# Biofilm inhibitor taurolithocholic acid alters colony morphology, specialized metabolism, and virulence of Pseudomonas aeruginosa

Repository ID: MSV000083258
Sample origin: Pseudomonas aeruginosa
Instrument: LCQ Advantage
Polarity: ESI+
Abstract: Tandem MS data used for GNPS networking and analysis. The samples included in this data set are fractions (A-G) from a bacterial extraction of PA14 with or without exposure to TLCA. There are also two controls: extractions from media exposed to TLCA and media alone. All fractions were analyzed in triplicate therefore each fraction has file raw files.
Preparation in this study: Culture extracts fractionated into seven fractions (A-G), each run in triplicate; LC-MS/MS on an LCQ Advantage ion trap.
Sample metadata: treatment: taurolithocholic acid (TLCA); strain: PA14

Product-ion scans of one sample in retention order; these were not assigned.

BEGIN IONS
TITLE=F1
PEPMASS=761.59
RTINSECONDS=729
300.37 51
525.90 41
576.29 33
591.12 27
632.39 21
643.88 33
658.27 23
672.88 27
712.28 30
720.33 46
743.19 34
744.51 29
756.69 34
761.21 100
END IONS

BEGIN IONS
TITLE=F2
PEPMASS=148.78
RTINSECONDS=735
56.68 6
84.86 13
102.58 6
106.71 10
115.42 15
116.03 30
116.69 100
120.89 6
124.53 8
130.65 11
134.39 66
138.35 19
149.08 62
END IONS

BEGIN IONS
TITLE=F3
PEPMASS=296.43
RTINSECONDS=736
85.76 20
96.68 18
182.68 43
210.72 25
227.86 100
228.92 19
230.23 16
238.44 27
275.59 12
279.35 29
281.25 23
282.24 30
285.44 22
288.60 18
END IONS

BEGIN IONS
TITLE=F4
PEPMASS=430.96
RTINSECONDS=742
140.22 3
168.78 4
262.94 50
287.33 4
315.83 100
342.18 4
343.50 5
358.63 3
359.98 3
364.85 6
394.47 6
413.07 6
413.90 3
421.86 2
END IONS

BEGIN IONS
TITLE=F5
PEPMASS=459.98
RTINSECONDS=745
168.36 4
196.73 31
197.84 4
262.92 46
264.01 7
359.98 100
360.99 24
412.83 3
414.96 3
440.92 8
450.01 9
459.90 3
END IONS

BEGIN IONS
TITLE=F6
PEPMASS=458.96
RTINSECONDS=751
168.66 3
196.72 26
262.90 24
293.98 7
359.96 100
440.89 5
459.11 4
END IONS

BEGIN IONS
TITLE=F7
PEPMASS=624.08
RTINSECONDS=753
231.82 9
342.95 8
350.10 10
361.86 15
474.14 9
476.71 3
487.85 17
542.75 25
578.02 100
605.92 11
606.54 11
610.02 34
614.93 21
623.98 33
END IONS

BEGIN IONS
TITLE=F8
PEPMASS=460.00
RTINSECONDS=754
168.74 3
196.69 44
197.80 12
239.43 4
262.91 38
263.89 12
293.93 13
294.96 4
359.98 100
360.93 41
440.66 5
442.11 4
442.91 3
450.84 4
END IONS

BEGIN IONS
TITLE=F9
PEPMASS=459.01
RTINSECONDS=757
168.67 4
196.73 35
262.88 29
293.86 5
359.97 100
441.07 3
458.95 5
END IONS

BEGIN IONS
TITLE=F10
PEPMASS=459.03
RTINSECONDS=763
168.58 7
196.71 31
262.88 25
293.70 3
359.94 100
440.86 3
459.01 5
END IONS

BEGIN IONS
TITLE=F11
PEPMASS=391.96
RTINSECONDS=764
112.62 3
148.89 100
149.87 8
166.68 42
180.63 3
258.99 3
259.79 13
260.54 17
261.46 3
278.63 76
279.62 6
END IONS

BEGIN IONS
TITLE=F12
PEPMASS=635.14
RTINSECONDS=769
295.86 3
313.91 32
418.73 5
426.97 24
487.88 8
572.67 2
599.02 5
614.15 2
617.06 100
635.15 3
END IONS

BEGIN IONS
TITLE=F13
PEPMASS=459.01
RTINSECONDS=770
168.73 4
196.72 37
262.89 26
293.82 5
359.93 100
440.89 4
459.13 12
END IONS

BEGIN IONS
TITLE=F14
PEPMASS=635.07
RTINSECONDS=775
295.86 4
313.89 52
418.80 7
426.94 32
487.87 7
514.49 3
617.06 100
635.16 3
END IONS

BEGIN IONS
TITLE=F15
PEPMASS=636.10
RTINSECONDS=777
210.78 4
297.04 4
313.88 26
314.81 10
419.47 4
426.79 18
427.78 7
487.61 9
499.15 4
591.94 4
616.54 18
617.14 100
618.07 67
636.01 34
END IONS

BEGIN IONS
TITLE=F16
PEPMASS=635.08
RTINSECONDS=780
295.93 6
313.90 41
418.88 5
426.96 30
487.75 4
598.90 6
617.04 100
635.22 5
END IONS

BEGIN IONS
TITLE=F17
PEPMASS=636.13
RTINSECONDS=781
295.86 3
296.84 3
313.95 16
315.07 5
419.97 4
426.96 12
427.96 12
516.60 4
574.36 5
598.76 6
599.90 5
617.00 25
618.08 100
636.27 14
END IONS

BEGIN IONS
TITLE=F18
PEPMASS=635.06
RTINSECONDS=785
210.74 3
295.85 6
313.89 36
390.77 2
409.19 3
418.77 8
426.96 23
487.85 8
598.93 3
617.05 100
635.25 5
END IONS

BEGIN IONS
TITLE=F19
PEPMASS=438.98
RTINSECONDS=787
182.66 5
210.75 39
228.84 15
307.85 3
325.92 100
420.95 3
END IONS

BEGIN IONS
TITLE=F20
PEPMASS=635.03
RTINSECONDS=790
295.87 5
313.93 25
390.94 3
418.97 3
426.96 22
487.88 12
598.91 7
617.08 100
635.22 5
END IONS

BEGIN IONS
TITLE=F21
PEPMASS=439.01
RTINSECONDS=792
182.69 7
210.73 51
228.87 17
307.98 3
325.93 100
421.04 3
438.96 2
END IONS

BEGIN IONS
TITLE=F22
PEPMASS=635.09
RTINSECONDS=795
216.80 2
295.88 4
313.90 37
390.96 2
418.82 6
426.95 27
487.92 8
598.96 5
617.01 100
635.29 3
END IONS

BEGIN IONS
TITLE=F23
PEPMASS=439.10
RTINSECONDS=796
182.76 9
210.73 53
228.81 18
307.85 4
325.92 100
393.04 2
420.97 5
END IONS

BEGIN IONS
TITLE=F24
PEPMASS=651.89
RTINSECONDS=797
313.43 16
442.98 25
443.88 19
460.06 12
474.63 8
488.57 5
573.47 20
580.40 22
611.15 9
629.15 40
630.16 11
633.19 11
634.13 14
652.16 100
END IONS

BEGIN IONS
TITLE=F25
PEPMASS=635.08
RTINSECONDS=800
216.90 2
295.98 2
313.91 44
390.96 3
418.78 7
427.01 28
487.81 7
599.03 6
617.06 100
635.18 4
END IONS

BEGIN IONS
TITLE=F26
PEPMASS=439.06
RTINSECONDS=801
182.67 5
210.73 47
228.81 17
307.84 5
325.92 100
420.98 8
438.73 4
END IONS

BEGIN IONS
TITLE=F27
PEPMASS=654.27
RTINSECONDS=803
313.95 16
426.88 2
617.00 13
617.73 3
629.12 100
630.12 16
635.00 4
END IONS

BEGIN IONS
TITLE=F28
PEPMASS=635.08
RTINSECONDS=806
295.84 7
313.89 39
418.92 4
426.91 37
487.84 5
588.85 2
599.07 8
617.04 100
635.09 12
END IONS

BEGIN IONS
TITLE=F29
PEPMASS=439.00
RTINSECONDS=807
182.74 8
210.73 43
228.89 15
307.70 3
325.94 100
420.94 4
END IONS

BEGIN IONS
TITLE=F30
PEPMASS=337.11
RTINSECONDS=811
281.67 4
286.61 20
294.94 10
300.53 7
301.77 7
306.11 62
314.87 100
315.67 32
320.52 4
321.48 12
322.65 6
327.87 12
330.53 9
336.88 9
END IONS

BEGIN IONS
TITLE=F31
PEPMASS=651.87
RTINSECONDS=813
366.08 19
442.83 23
488.35 15
561.96 22
586.41 17
595.11 36
611.22 31
629.02 67
630.25 17
631.66 24
634.71 63
642.53 40
643.56 19
652.13 100
END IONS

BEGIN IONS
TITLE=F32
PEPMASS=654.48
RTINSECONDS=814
313.94 11
392.89 3
562.19 3
611.15 3
617.18 11
629.12 100
630.12 9
635.03 3
636.00 5
654.84 5
END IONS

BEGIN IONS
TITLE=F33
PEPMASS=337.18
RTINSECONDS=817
287.23 5
292.22 7
295.04 14
300.92 5
302.07 6
306.12 66
314.16 16
315.07 100
321.63 16
322.89 9
327.58 10
330.16 17
331.01 8
337.00 15
END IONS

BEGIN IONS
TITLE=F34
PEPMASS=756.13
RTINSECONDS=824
211.75 2
439.96 100
440.96 13
526.36 2
527.00 25
553.26 4
624.20 5
737.16 7
738.23 8
END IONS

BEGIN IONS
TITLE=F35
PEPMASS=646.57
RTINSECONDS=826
281.58 18
325.98 20
438.93 100
464.80 36
469.46 22
530.23 46
542.64 34
548.56 41
579.53 29
588.14 48
600.95 20
606.53 29
613.13 39
614.27 36
END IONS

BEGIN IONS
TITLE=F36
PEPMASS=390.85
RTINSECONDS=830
112.62 5
148.90 100
166.65 60
260.04 13
260.67 8
277.72 3
278.59 72
289.05 3
324.88 3
366.94 4
368.40 2
380.64 3
381.53 5
END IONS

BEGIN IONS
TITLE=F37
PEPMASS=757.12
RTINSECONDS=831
422.77 3
440.03 59
441.00 100
442.03 8
527.02 11
528.01 27
529.08 3
554.06 5
625.18 3
721.08 2
738.18 11
739.17 11
740.15 2
757.11 3
END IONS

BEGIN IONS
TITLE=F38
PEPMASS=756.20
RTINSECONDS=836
439.99 100
440.98 14
509.84 3
526.95 29
528.03 3
553.14 3
737.21 8
738.20 10
END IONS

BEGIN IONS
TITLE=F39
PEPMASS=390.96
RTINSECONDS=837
112.52 4
148.91 100
162.97 2
166.65 54
260.27 16
278.62 88
322.90 2
333.35 2
337.49 3
358.11 2
375.31 2
381.69 2
END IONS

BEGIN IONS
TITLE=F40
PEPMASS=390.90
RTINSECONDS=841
112.75 2
148.88 100
166.64 46
180.50 3
259.65 3
260.46 13
278.64 68
333.18 3
337.04 2
381.51 5
END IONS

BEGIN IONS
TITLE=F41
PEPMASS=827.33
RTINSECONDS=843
244.79 4
469.80 4
488.98 10
555.08 5
565.76 4
583.19 36
599.09 8
617.13 27
679.89 4
783.14 4
807.97 5
809.09 12
822.01 4
827.20 100
END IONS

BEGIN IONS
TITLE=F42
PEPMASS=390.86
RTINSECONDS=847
148.86 100
166.64 53
180.71 3
260.40 17
278.63 70
332.63 2
366.92 3
381.53 8
END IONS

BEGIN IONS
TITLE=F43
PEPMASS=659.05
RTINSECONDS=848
226.81 11
228.90 3
244.76 2
315.91 7
343.86 76
373.84 3
490.99 100
542.00 15
587.95 5
640.47 3
641.21 9
659.12 22
END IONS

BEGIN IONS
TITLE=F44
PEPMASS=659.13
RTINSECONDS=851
226.79 12
228.77 3
244.81 2
315.95 11
343.92 89
374.00 5
491.00 100
542.02 20
560.03 2
587.94 5
613.19 3
641.07 15
659.14 27
END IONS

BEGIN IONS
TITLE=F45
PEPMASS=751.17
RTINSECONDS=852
325.93 4
341.92 3
359.97 3
391.92 4
460.99 13
471.07 3
489.00 100
586.02 5
588.03 3
733.29 2
751.16 31
END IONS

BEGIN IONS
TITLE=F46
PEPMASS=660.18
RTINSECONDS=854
226.82 9
227.80 3
316.00 13
343.93 81
344.94 19
412.85 4
491.03 100
492.06 38
542.08 18
543.12 4
641.09 11
642.03 5
660.14 23
END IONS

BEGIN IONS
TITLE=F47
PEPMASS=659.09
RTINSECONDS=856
226.69 12
228.81 3
244.82 3
297.85 2
315.90 10
343.90 98
373.96 3
491.01 100
542.01 19
560.07 3
588.14 5
640.99 11
659.06 21
END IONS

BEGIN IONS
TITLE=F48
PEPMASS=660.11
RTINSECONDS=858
226.75 11
228.05 3
315.99 13
343.92 100
344.92 22
491.07 84
492.08 40
541.98 14
543.06 8
588.07 4
588.89 3
641.10 10
642.16 4
660.13 23
END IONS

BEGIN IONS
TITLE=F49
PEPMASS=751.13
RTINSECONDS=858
262.96 4
325.89 5
359.87 2
391.85 5
460.96 11
488.95 100
585.90 4
588.05 3
733.18 4
751.14 23
END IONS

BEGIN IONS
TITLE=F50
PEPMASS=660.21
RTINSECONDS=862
226.83 10
228.90 3
316.03 13
317.07 4
343.89 94
344.94 19
474.08 4
491.05 100
492.02 43
542.08 9
543.10 8
641.08 6
642.08 9
660.20 40
END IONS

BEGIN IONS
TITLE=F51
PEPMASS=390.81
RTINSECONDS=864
112.37 3
148.87 100
166.68 50
259.01 3
260.41 14
277.54 2
278.62 64
381.09 3
END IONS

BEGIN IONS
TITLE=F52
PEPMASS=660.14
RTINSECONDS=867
226.81 12
227.76 4
316.00 11
343.91 100
344.93 17
491.04 94
492.05 35
541.99 16
543.11 6
589.09 3
641.20 8
642.19 7
658.39 3
660.15 18
END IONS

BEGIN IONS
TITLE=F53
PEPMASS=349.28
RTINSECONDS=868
276.47 15
280.06 4
284.55 7
285.24 10
290.34 12
292.05 9
298.64 10
299.65 14
306.07 5
313.28 6
316.86 5
340.15 98
341.11 8
348.99 100
END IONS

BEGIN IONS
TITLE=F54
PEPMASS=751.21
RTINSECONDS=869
262.94 2
325.90 5
341.99 3
391.81 5
442.80 2
460.93 11
470.95 2
488.33 4
489.00 100
586.07 3
588.15 4
733.26 2
751.13 43
END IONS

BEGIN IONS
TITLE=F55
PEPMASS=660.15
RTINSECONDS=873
226.72 14
315.90 13
316.89 4
343.91 100
344.94 30
491.06 93
492.06 54
541.98 22
543.01 10
588.25 6
641.14 14
642.05 10
658.44 15
660.09 28
END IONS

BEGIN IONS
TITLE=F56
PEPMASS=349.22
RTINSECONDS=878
276.33 5
285.08 20
291.82 8
299.27 22
300.33 8
306.13 6
313.28 9
317.49 7
320.91 6
321.68 7
327.21 10
340.15 100
341.10 6
349.05 90
END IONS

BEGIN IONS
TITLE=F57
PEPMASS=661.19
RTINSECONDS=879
227.73 13
316.10 8
317.04 16
343.95 77
344.95 98
345.94 20
491.08 37
492.06 100
493.06 37
543.12 8
544.13 12
642.15 20
643.12 11
661.10 57
END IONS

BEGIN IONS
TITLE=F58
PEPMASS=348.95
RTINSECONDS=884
250.07 7
276.65 7
284.98 14
291.15 21
292.45 11
299.47 40
302.08 16
313.75 24
320.42 9
328.81 4
331.61 12
339.90 100
340.55 26
348.87 6
END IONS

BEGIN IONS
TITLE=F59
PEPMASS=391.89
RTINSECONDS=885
112.54 8
148.87 100
149.86 5
166.64 44
180.69 2
259.25 2
260.31 28
278.65 88
381.76 2
383.02 3
END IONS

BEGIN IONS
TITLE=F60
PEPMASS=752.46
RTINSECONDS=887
261.82 7
332.93 7
359.92 6
439.91 8
462.21 8
489.02 44
489.98 48
490.96 7
581.76 13
703.23 8
711.72 7
734.11 6
750.51 7
752.18 100
END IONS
